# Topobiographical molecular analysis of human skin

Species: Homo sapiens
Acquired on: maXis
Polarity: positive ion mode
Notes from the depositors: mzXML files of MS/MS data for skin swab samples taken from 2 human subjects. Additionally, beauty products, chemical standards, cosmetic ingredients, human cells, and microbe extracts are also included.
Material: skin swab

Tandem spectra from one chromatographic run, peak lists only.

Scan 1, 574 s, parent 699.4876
mass/charge	Relative
696.950	100
696.450	81
697.455	37
177.202	24
697.953	20
377.432	11
178.206	8
378.434	8
617.683	6
697.548	5
687.927	5

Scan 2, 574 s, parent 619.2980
mass/charge	Relative
617.684	100
601.703	9
201.236	4

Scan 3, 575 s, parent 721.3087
mass/charge	Relative
177.202	100
105.099	82
178.206	32
378.435	30
377.431	19
718.828	16
106.103	13
111.112	12
399.426	11
379.442	11
183.219	10
179.210	9
717.826	9
599.663	9
123.119	7
345.350	7
380.446	7
545.574	7
255.320	6
400.432	6
201.241	6
473.431	6
719.752	6

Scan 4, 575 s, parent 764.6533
mass/charge	Relative
763.123	100
177.206	72
748.121	54
93.127	50
421.473	50
672.752	50
153.190	48
341.944	48
746.979	48
269.883	46
365.363	46
698.818	46
171.217	44
206.256	44
522.566	44
761.063	44
274.343	42
377.430	42
401.470	42
402.403	42
463.665	42

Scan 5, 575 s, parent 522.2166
mass/charge	Relative
105.099	100
99.046	76
239.292	75
177.202	66
106.102	46
380.461	45
283.349	40
205.183	34
111.113	30
499.033	27
253.279	25
520.689	25
195.197	24
312.301	24

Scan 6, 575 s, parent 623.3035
mass/charge	Relative
621.708	100
620.691	39
418.462	36
621.531	30
620.944	28
417.449	28
521.562	24
224.246	23
536.755	23
607.898	23
155.205	20
589.858	20
590.001	19
211.811	18
225.254	18
320.957	18
537.571	18
591.850	18
608.945	18
123.154	17
240.848	17

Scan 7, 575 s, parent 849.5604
mass/charge	Relative
846.137	100
847.699	69
383.421	62
557.788	62
847.239	58
577.728	52
337.313	50
623.705	50
451.511	48
111.113	46
105.101	44
460.557	44
599.776	44
212.262	42
295.861	42
319.388	42
413.471	42
847.635	42
129.135	40
521.555	40
559.212	40
605.840	40
748.012	40
195.225	38
240.853	38
268.321	38
312.382	38
365.367	38
509.685	38
607.819	38
617.675	38
799.211	38

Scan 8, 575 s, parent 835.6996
mass/charge	Relative
833.902	100
709.851	35
833.093	35
105.101	26
338.316	25
365.363	25
818.032	25
269.887	24
357.008	24
767.016	24
833.609	24
611.709	23
240.848	22
264.265	22
273.724	22
314.350	22
527.561	22
177.206	21
205.263	21
541.696	21
581.808	21

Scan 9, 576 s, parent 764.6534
mass/charge	Relative
763.134	100
177.200	71
763.028	56
763.093	53
761.128	46
177.231	44
214.794	44
421.476	44
269.884	42
301.359	42
521.734	42
748.059	42
105.097	41
232.778	41
750.265	41
761.963	41
484.724	39
623.700	39
99.107	37
197.239	37
327.964	37
566.809	36

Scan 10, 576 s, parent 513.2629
mass/charge	Relative
177.202	100
105.099	24
377.432	23
178.205	6

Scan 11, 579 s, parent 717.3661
mass/charge	Relative
177.202	100
377.432	78
105.099	38
178.207	17
378.438	16
577.665	13
714.823	8
111.113	7
123.120	7
106.104	6
715.826	6
699.777	5
578.674	5
505.560	5
201.237	5

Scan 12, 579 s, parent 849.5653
mass/charge	Relative
101.120	100
723.884	100
111.114	79
724.879	75
847.169	73
446.415	71
153.192	58
847.078	56
506.161	54
347.400	52
704.944	50
377.437	48
697.797	48
718.991	48
769.976	48
547.748	46
766.068	46
154.198	44
155.185	44
591.925	44
177.203	42
255.270	42
357.004	42
